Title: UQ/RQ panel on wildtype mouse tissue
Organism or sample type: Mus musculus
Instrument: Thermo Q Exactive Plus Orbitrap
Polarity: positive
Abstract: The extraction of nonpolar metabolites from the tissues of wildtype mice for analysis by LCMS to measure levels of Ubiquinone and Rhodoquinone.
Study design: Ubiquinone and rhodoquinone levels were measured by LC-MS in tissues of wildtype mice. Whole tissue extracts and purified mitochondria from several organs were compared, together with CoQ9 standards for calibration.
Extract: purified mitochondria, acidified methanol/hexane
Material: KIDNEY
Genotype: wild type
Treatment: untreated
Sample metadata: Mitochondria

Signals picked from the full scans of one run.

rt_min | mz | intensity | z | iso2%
10.02 | 910.549 | 3.4e5 | - | -
10.02 | 838.548 | 3.1e5 | - | -
10.02 | 905.529 | 2.5e5 | - | -
10.02 | 857.576 | 1.6e5 | - | -
10.02 | 788.506 | 1.7e6 | - | -
10.02 | 804.555 | 1.1e6 | 1 | -
10.02 | 796.519 | 1.0e6 | 1 | -
10.02 | 771.509 | 5.2e5 | - | -
10.02 | 786.498 | 3.2e5 | 1 | -
10.02 | 881.508 | 2.6e5 | 1 | -
10.02 | 785.490 | 1.9e5 | - | -
10.02 | 931.528 | 1.9e5 | - | -
10.02 | 828.553 | 1.4e6 | 1 | -
10.02 | 832.585 | 9.8e5 | - | -
10.02 | 784.475 | 3.2e5 | - | -
10.02 | 818.498 | 2.1e5 | - | -
10.02 | 842.600 | 1.9e5 | 1 | -
10.02 | 909.545 | 6.6e5 | - | -
10.02 | 933.546 | 4.2e5 | - | -
10.02 | 831.570 | 3.5e5 | - | -
10.03 | 789.509 | 8.1e5 | - | -
10.03 | 770.504 | 9.9e5 | - | -
10.03 | 858.531 | 2.5e5 | - | -
10.03 | 859.536 | 2.6e5 | - | -
10.03 | 934.550 | 2.2e5 | - | -
10.03 | 818.608 | 2.0e5 | - | -
10.04 | 912.579 | 2.1e5 | - | -
10.04 | 785.610 | 1.9e5 | - | -
10.05 | 778.565 | 1.7e5 | - | -
10.05 | 845.531 | 1.6e5 | - | -
10.06 | 798.533 | 2.3e5 | 1 | -
10.06 | 844.525 | 2.8e5 | - | -
10.06 | 846.537 | 1.7e5 | 1 | -
10.06 | 787.614 | 6.5e5 | - | -
10.08 | 838.565 | 2.0e5 | - | -
10.10 | 789.633 | 2.8e5 | - | -
10.11 | 770.518 | 2.8e5 | - | -
10.14 | 836.526 | 1.0e6 | - | -
10.15 | 774.542 | 6.2e6 | - | -
10.15 | 705.582 | 2.5e5 | - | -
10.16 | 776.549 | 9.6e5 | - | -
10.16 | 796.529 | 2.4e5 | - | -
10.16 | 762.599 | 5.1e5 | - | -
10.19 | 775.545 | 3.2e6 | - | -
10.21 | 703.575 | 1.9e6 | - | -
10.22 | 704.578 | 9.0e5 | - | -
10.23 | 836.548 | 8.9e5 | - | -
10.23 | 763.603 | 1.8e5 | - | -
10.24 | 772.511 | 1.8e5 | - | -
10.27 | 772.511 | 1.8e5 | - | -
10.27 | 788.637 | 7.6e5 | - | -
10.27 | 778.554 | 3.8e5 | - | -
10.32 | 770.518 | 2.0e5 | - | -
10.37 | 779.555 | 1.8e5 | - | -
10.40 | 772.509 | 1.7e5 | - | -
10.43 | 772.529 | 1.7e5 | - | -
10.44 | 718.528 | 3.2e5 | - | -
10.48 | 716.522 | 2.6e6 | - | -
10.48 | 763.619 | 1.9e5 | - | -
10.49 | 772.511 | 1.7e5 | - | -
10.53 | 772.510 | 1.6e5 | - | -
10.53 | 717.526 | 1.2e6 | - | -
10.55 | 796.505 | 1.7e5 | - | -
10.58 | 724.528 | 4.9e6 | 1 | -
10.58 | 762.610 | 5.7e5 | - | -
10.66 | 772.510 | 1.6e5 | - | -
10.69 | 763.617 | 1.7e5 | - | -
10.73 | 902.565 | 2.0e5 | - | -
10.86 | 763.593 | 1.7e5 | - | -
10.95 | 822.454 | 1.8e5 | - | -
10.99 | 902.569 | 1.8e5 | - | -
10.99 | 762.588 | 4.5e5 | - | -
11.00 | 762.607 | 4.8e5 | - | -
11.10 | 763.563 | 1.8e5 | - | -
11.22 | 762.560 | 6.6e5 | - | -
11.28 | 762.544 | 7.7e5 | - | -
11.35 | 763.540 | 3.9e5 | - | -
